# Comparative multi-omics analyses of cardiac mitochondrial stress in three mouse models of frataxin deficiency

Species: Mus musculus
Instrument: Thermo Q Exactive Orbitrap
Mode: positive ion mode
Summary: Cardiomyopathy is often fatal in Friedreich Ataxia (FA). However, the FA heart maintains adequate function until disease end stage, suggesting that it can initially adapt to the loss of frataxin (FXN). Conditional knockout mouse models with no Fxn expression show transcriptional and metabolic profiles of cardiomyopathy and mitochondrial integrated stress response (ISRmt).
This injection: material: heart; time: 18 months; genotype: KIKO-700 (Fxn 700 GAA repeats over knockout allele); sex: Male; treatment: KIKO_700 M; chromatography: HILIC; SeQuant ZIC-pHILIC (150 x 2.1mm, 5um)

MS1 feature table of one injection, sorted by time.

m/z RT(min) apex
177.102 12.47 5.0e4
956.137 12.47 4.9e4
178.073 12.47 4.1e4
593.090 12.47 4.1e4
133.076 12.47 3.5e4
338.077 12.47 3.3e4
696.119 12.47 3.0e4
795.116 12.49 6.3e4
521.069 12.49 6.0e4
719.084 12.49 4.8e4
490.996 12.49 4.5e4
605.138 12.49 3.4e4
387.011 12.49 2.9e4
512.056 12.49 2.9e4
212.087 12.49 2.7e4
697.102 12.51 2.3e5
706.067 12.51 5.9e4
233.042 12.51 4.2e4
233.067 12.51 4.1e4
146.118 12.51 3.2e4
124.051 12.51 3.0e4
188.056 12.51 2.9e4
509.099 12.51 2.8e4
214.099 12.51 2.6e4
144.066 12.53 2.7e5
168.066 12.53 1.7e5
447.033 12.53 1.5e5
490.074 12.53 1.2e5
344.086 12.53 6.2e4
248.088 12.53 4.4e4
776.085 12.53 4.4e4
579.074 12.53 3.8e4
188.092 12.53 3.5e4
174.025 12.53 2.5e4
487.117 12.55 3.4e5
221.077 12.55 8.5e4
97.028 12.55 6.2e4
688.913 12.55 3.4e4
243.074 12.55 3.2e4
242.079 12.55 3.2e4
